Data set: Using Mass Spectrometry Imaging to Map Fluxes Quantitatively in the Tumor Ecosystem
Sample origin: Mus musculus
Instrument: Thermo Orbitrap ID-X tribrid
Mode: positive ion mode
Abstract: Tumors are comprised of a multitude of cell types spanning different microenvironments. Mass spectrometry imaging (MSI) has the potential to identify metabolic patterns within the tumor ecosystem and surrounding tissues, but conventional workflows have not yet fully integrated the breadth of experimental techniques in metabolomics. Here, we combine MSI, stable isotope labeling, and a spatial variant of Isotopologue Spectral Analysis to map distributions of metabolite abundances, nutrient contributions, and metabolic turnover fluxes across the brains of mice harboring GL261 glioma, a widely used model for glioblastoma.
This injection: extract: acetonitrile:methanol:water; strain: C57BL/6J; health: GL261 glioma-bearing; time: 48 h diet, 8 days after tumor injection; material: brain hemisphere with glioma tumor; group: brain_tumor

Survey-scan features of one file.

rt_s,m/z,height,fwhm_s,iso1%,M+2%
342,117.066,2.2e4,8,-,-
342,312.117,1.9e4,11,-,-
342,233.063,1.7e4,17,-,-
342,114.091,1.7e4,15,-,-
342,286.140,1.5e4,17,-,-
342,176.128,1.5e4,8,-,-
342,95.060,1.3e4,9,-,-
342,198.076,1.2e4,17,-,-
342,261.121,1.1e4,13,-,-
342,188.070,9.9e3,18,-,-
342,72.081,9.2e3,30,-,-
342,263.069,9.1e3,9,-,-
342,365.174,8.9e3,9,-,-
342,93.045,8.8e3,19,-,-
342,132.064,8.2e3,11,-,-
342,287.067,8.2e3,9,-,-
342,651.567,6.7e3,11,-,-
342,166.072,5.8e3,19,-,-
342,97.076,5.6e3,24,-,-
342,451.927,5.2e3,11,-,-
342,488.235,5.1e3,9,-,-
342,276.155,4.5e3,7,-,-
342,210.133,4.1e3,17,-,-
342,254.948,3.7e3,11,-,-
342,200.128,3.7e3,9,-,-
344,574.095,4.0e4,9,14,-
344,104.037,4.0e4,31,-,-
344,229.118,3.5e4,41,-,-
344,190.107,3.0e4,19,-,-
344,138.091,2.1e4,17,-,-
344,259.045,1.7e4,11,-,-
344,389.104,1.4e4,13,-,-
344,132.056,9.3e3,18,-,-
344,84.081,8.9e3,15,-,-
344,474.893,6.6e3,11,-,-
344,163.133,5.0e3,24,-,-
344,88.039,4.2e3,15,-,-
344,423.183,3.7e3,17,-,-
346,332.325,6.0e4,15,27,-
346,365.113,4.1e4,11,9,-
346,163.116,3.0e4,8,-,-
346,203.139,1.5e4,13,-,-
346,469.938,1.3e4,13,21,-
346,176.971,1.3e4,13,-,-
346,214.253,8.4e3,21,-,-
346,198.124,6.6e3,28,-,-
346,125.071,5.2e3,15,-,-
346,90.021,5.2e3,24,-,-
346,391.960,5.2e3,10,-,-
346,113.071,5.1e3,22,-,-
346,213.037,5.0e3,13,-,-
346,547.915,5.0e3,15,-,-
346,382.877,5.0e3,8,-,-
346,366.133,4.9e3,10,-,-
346,228.196,3.7e3,17,-,-
346,299.110,3.5e3,10,-,-
346,229.114,3.1e3,11,-,-
346,322.187,3.0e3,9,-,-
348,116.143,2.7e4,23,-,-
348,93.040,2.4e4,28,-,-
348,247.129,1.5e4,13,-,-
348,103.075,9.5e3,15,-,-
348,288.203,5.3e3,10,-,-
348,188.175,4.0e3,17,-,-
348,117.032,2.2e3,11,-,-
350,406.132,6.0e4,8,12,-
350,90.055,5.3e4,10,-,-
350,105.045,4.2e4,54,-,-
350,168.076,2.0e4,8,-,-
350,213.073,1.9e4,21,-,-
350,305.298,1.9e4,11,-,-
350,263.069,1.8e4,8,-,-
350,88.076,1.1e4,10,-,-
350,222.097,1.0e4,11,-,-
350,133.063,8.2e3,11,-,-
350,188.070,8.1e3,8,-,-
350,132.056,8.0e3,11,-,-
350,330.073,6.0e3,21,-,-
350,279.048,5.6e3,11,-,-
350,259.129,5.3e3,10,-,-
350,456.883,5.1e3,11,-,-
350,445.025,4.9e3,8,-,-
350,171.076,4.7e3,11,-,-
350,236.113,4.6e3,13,-,-
350,223.081,4.3e3,10,-,-
350,389.214,4.1e3,8,-,-
350,248.031,2.8e3,11,-,-
352,127.073,5.0e4,30,-,-
352,136.062,4.0e4,19,-,-
352,126.066,2.6e4,15,-,-
352,188.103,1.9e4,11,-,-
352,384.150,1.9e4,11,-,-
352,95.060,1.6e4,10,-,-
352,90.091,1.4e4,15,-,-
352,407.111,1.1e4,8,-,-
352,107.060,4.8e3,11,-,-
352,260.197,4.7e3,19,-,-
352,248.035,4.4e3,8,-,-
352,304.286,4.0e3,11,-,-
352,97.065,3.0e3,17,-,-
353,134.081,3.3e4,11,-,-
353,194.084,3.0e4,13,-,-
353,596.217,2.8e4,11,-,-
353,206.048,1.5e4,9,-,-
353,216.087,1.4e4,11,-,-
353,290.081,1.3e4,11,-,-
353,274.187,1.2e4,11,-,-
353,84.044,1.0e4,13,-,-
353,298.956,8.6e3,11,-,-
353,170.118,6.7e3,17,-,-
353,366.139,6.5e3,8,-,-
355,523.048,3.5e4,14,-,-
355,79.041,2.9e4,11,-,-
355,170.058,1.9e4,15,-,-
355,174.087,1.5e4,6,-,-
357,773.077,3.0e4,13,-,-
357,122.095,2.2e4,6,-,-
357,252.144,1.7e4,11,-,-
357,91.053,1.6e4,6,-,-
357,74.059,7.2e3,8,-,-
359,91.054,6.3e4,18,-,-
359,637.135,2.5e4,7,-,-
361,620.124,5.9e4,11,24,-
361,745.140,5.1e4,9,-,-
361,541.148,3.1e4,5,-,-
363,87.017,4.7e4,10,-,-
363,108.010,4.4e4,14,-,-
363,191.102,4.1e4,7,-,-
363,184.073,3.8e4,5,-,-
363,370.052,3.5e4,18,-,-
363,136.059,3.2e4,10,-,-
363,116.143,2.9e4,7,-,-
363,126.017,2.8e4,14,-,-
363,130.159,2.8e4,20,-,-
363,351.158,2.0e4,5,-,-
363,110.007,1.5e4,9,-,-
364,751.095,5.9e4,9,-,-
364,628.077,5.1e4,9,-,-
364,86.060,4.1e4,9,-,-
364,378.047,3.6e4,7,-,-
364,80.049,3.2e4,11,-,-
364,495.067,2.6e4,9,-,-
366,98.984,4.0e4,7,-,-
366,820.148,3.9e4,9,-,-
366,336.087,3.9e4,9,-,-
366,127.024,3.0e4,14,-,-
366,241.130,2.8e4,9,-,-
368,127.019,5.3e4,7,-,-
369,280.092,6.4e4,9,-,-
371,260.110,4.7e4,12,-,-
371,202.078,1.1e3,58,-,-
373,115.050,5.7e4,10,-,-
373,264.143,5.3e4,9,-,-
373,132.532,4.2e4,15,-,-
375,132.108,3.8e4,12,-,-
375,131.623,3.7e4,14,-,-
376,132.029,5.5e4,12,-,-
376,132.123,5.0e4,12,-,-
376,132.115,3.6e4,14,-,-
376,80.049,2.9e4,15,-,-
376,77.022,2.3e4,7,-,-
378,87.055,6.3e4,5,-,-
378,83.060,6.2e4,5,-,-
378,343.164,6.1e4,14,-,-
378,233.059,5.3e4,10,-,-
378,132.057,5.0e4,21,-,-
378,132.096,4.2e4,12,-,-
378,131.034,3.5e4,12,-,-
383,83.060,6.3e4,7,-,-
383,85.028,3.6e4,12,-,-
385,171.113,6.4e4,9,-,-
385,212.092,4.0e4,14,-,-
385,169.056,1.7e4,9,-,-
389,131.047,4.3e4,7,-,-
389,152.032,2.7e4,9,-,-
389,103.131,2.3e4,19,-,-
390,171.113,5.2e4,16,-,-
390,80.049,3.8e4,14,-,-
390,330.142,3.2e4,7,-,-
390,194.084,2.7e4,12,-,-
390,367.150,2.0e4,12,-,-
390,145.134,1.5e4,17,-,-
390,75.010,1.0e4,12,-,-
392,144.065,3.5e4,7,-,-
392,176.102,3.3e4,10,-,-
392,125.000,3.3e4,9,-,-
394,88.038,6.5e4,10,-,-
394,86.096,3.6e4,9,-,-
395,427.106,4.7e4,10,-,-
395,130.159,3.8e4,12,-,-
395,250.140,3.5e4,7,-,-
395,284.032,2.1e4,14,-,-
395,262.046,2.0e4,12,-,-
395,389.121,1.6e4,9,-,-
395,98.060,1.2e4,16,-,-
395,222.029,1.1e4,14,-,-
397,74.024,5.0e4,12,-,-
397,381.103,3.8e4,12,-,-
397,105.068,3.7e4,9,-,-
397,340.028,2.9e4,21,-,-
397,194.084,2.5e4,7,-,-
397,184.065,1.9e4,19,-,-
397,116.070,1.3e4,16,-,-
397,190.118,8.2e3,10,-,-
399,198.037,3.9e4,9,-,-
399,279.119,2.4e4,9,-,-
399,275.053,2.0e4,9,-,-
399,87.057,1.5e4,9,-,-
399,395.067,1.3e4,7,-,-
399,203.085,1.3e4,21,-,-
399,80.045,1.0e4,17,-,-
401,98.984,4.4e4,16,-,-
401,123.055,2.3e4,9,-,-
401,220.019,1.9e4,10,-,-
401,93.040,1.9e4,17,-,-
401,214.091,1.7e4,17,-,-
401,158.154,1.6e4,26,-,-
401,304.294,1.4e4,16,-,-
401,90.091,1.3e4,23,-,-
401,121.086,1.0e4,19,-,-
402,102.127,4.5e4,23,-,-
402,106.049,2.3e4,11,-,-
402,133.074,2.2e4,11,-,-
402,97.028,2.2e4,11,-,-
402,168.044,2.1e4,9,-,-
402,144.175,1.7e4,11,-,-
402,91.054,1.3e4,16,-,-
402,315.158,9.3e3,12,-,-
402,118.086,7.5e3,15,-,-
404,116.143,2.9e4,28,-,-
404,125.000,2.9e4,12,-,-
404,105.045,2.6e4,27,-,-
404,203.114,2.1e4,9,-,-
404,173.021,1.6e4,11,-,-
404,365.105,8.2e3,20,-,-
404,559.095,7.5e3,13,-,-
404,335.064,6.9e3,9,-,-
404,133.063,6.8e3,9,-,-
404,393.329,6.2e3,22,-,-
406,384.115,4.5e4,11,-,-
406,231.098,4.2e4,9,-,-
406,540.099,3.8e4,9,-,-
406,86.096,3.6e4,14,-,-
406,347.025,3.5e4,11,-,-
406,195.003,2.2e4,13,-,-
406,93.040,1.8e4,20,-,-
406,294.040,1.5e4,9,-,-
406,133.074,1.4e4,13,-,-
406,453.101,1.3e4,9,-,-
406,104.107,1.3e4,11,-,-
406,423.075,1.1e4,11,-,-
406,188.176,1.0e4,27,-,-
406,308.085,9.5e3,20,-,-
406,254.019,8.5e3,7,-,-
406,238.041,7.7e3,9,-,-
406,88.076,7.6e3,33,-,-
406,285.119,7.5e3,11,-,-
406,260.027,7.1e3,15,-,-
406,123.080,7.1e3,7,-,-
406,171.149,6.1e3,24,-,-
406,184.054,3.5e3,13,-,-
408,431.119,5.8e4,9,-,-
408,430.086,5.1e4,9,-,-
408,101.035,4.9e4,5,-,-
408,399.129,4.2e4,11,-,-
408,83.060,3.6e4,9,-,-
408,119.058,1.9e4,11,-,-
408,185.070,1.9e4,21,-,-
408,216.058,1.6e4,11,-,-
408,76.039,1.6e4,13,-,-
408,400.075,1.4e4,9,-,-
408,249.064,1.3e4,15,-,-
408,755.154,1.1e4,7,-,-
408,73.039,9.0e3,7,-,-
408,508.109,7.6e3,11,-,-
408,134.096,6.8e3,31,-,-
408,219.098,4.3e3,13,-,-
408,179.048,4.2e3,33,-,-
410,114.066,6.4e4,26,-,-
410,110.071,4.4e4,9,-,-
410,194.085,4.4e4,28,-,-
410,123.055,3.5e4,9,-,-
410,205.082,2.3e4,11,-,-
410,175.108,2.1e4,11,-,-
410,329.149,2.0e4,7,-,-
410,213.016,1.7e4,11,-,-
410,271.104,1.6e4,13,-,-
410,91.054,1.5e4,22,-,-
410,198.050,1.4e4,9,-,-
410,102.055,1.4e4,9,-,-
410,121.966,1.4e4,16,-,-
410,427.151,1.3e4,9,-,-
410,332.325,1.3e4,18,-,-
410,93.045,1.1e4,25,-,-
410,134.081,1.0e4,18,-,-
410,89.115,7.0e3,18,-,-
410,206.154,5.2e3,42,-,-
410,198.124,3.9e3,18,-,-
412,210.087,6.1e4,11,-,-
412,127.073,2.9e4,18,-,-
412,90.091,2.7e4,15,-,-
412,136.062,2.5e4,18,-,-
412,158.154,2.0e4,22,-,-
412,181.108,1.7e4,9,-,-
412,176.961,1.6e4,11,-,-
412,304.293,1.5e4,30,-,-
412,170.092,1.5e4,26,-,-
412,259.113,1.4e4,18,-,-
412,263.050,1.3e4,29,-,-
412,89.060,1.0e4,17,-,-
412,395.161,1.0e4,27,-,-
412,132.102,8.8e3,26,-,-
412,111.055,7.6e3,9,-,-
412,113.107,7.5e3,13,-,-
412,99.055,6.3e3,30,-,-
412,100.050,6.2e3,15,-,-
412,122.071,6.1e3,11,-,-
412,151.061,5.4e3,32,-,-
412,106.086,5.4e3,22,-,-
412,151.087,5.2e3,24,-,-
412,302.063,5.1e3,15,-,-
412,132.066,4.3e3,20,-,-
412,72.081,4.3e3,19,-,-
412,126.066,3.2e3,15,-,-
413,113.070,3.9e4,9,-,-
413,511.097,3.3e4,11,-,-
413,70.065,2.2e4,6,-,-
413,249.096,2.1e4,9,-,-
413,115.086,2.1e4,9,-,-
413,227.109,1.9e4,11,-,-
413,176.098,1.6e4,11,-,-
413,309.129,1.5e4,11,-,-
413,255.065,1.5e4,9,-,-
413,157.010,1.3e4,6,-,-
413,209.103,1.3e4,9,-,-
413,775.134,1.1e4,11,-,-
413,228.111,1.0e4,11,-,-
413,176.066,7.7e3,7,-,-
413,325.106,5.4e3,11,-,-
413,159.113,4.1e3,15,-,-
415,112.051,2.5e4,18,-,-
415,191.066,9.0e3,11,-,-
415,361.366,8.1e3,18,-,-
415,123.964,6.9e3,7,-,-
415,172.116,6.1e3,28,-,-
415,152.056,3.7e3,13,-,-
417,70.065,6.2e4,7,-,-
417,582.061,5.7e4,9,15,-
417,157.011,4.8e4,7,-,-
417,198.085,3.6e4,9,-,-
417,105.045,2.7e4,7,-,-
417,116.071,2.7e4,11,-,-
417,176.971,2.1e4,24,-,-
417,284.053,1.9e4,15,-,-
417,203.085,1.4e4,13,-,-
417,234.077,1.2e4,20,-,-
417,638.056,1.1e4,9,-,-
417,262.103,1.1e4,19,-,-
417,95.060,1.1e4,24,-,-
417,743.145,8.7e3,7,-,-
417,160.073,7.9e3,15,-,-
417,241.154,6.6e3,48,-,-
417,308.064,6.5e3,7,-,-
417,144.065,5.3e3,9,-,-
417,125.107,4.6e3,68,-,-
417,149.023,4.1e3,124,-,-
417,131.081,2.8e3,9,-,-
419,137.045,3.6e4,11,-,-
419,114.055,1.8e4,13,-,-
419,241.049,1.7e4,9,-,-
419,177.100,1.3e4,9,-,-
419,360.150,1.1e4,9,-,-
419,102.129,7.3e3,13,-,-
419,97.076,7.0e3,9,-,-
419,126.055,6.3e3,37,-,-
419,572.067,5.5e3,7,-,-
419,482.198,4.6e3,7,-,-
421,630.071,5.5e4,11,15,-
421,625.116,2.2e4,11,-,-
421,190.107,1.9e4,24,-,-
421,204.083,1.6e4,7,-,-
421,405.010,1.5e4,11,-,-
421,138.055,1.5e4,7,-,-
421,299.121,9.6e3,7,-,-
421,135.029,4.1e3,9,-,-
421,126.091,3.8e3,13,-,-
423,336.140,1.5e4,11,-,-
423,259.129,1.3e4,9,-,-
423,166.086,1.1e4,17,-,-
423,120.065,1.1e4,8,-,-
423,74.096,9.2e3,9,-,-
423,160.097,5.4e3,61,-,-
423,191.091,5.3e3,11,-,-
423,124.039,2.6e3,9,-,-
425,371.036,2.9e4,8,-,-
425,138.091,1.9e4,31,-,-
425,121.966,1.8e4,11,-,-
425,83.060,1.7e4,9,-,-
425,235.092,1.6e4,9,-,-
425,212.043,1.4e4,9,-,-
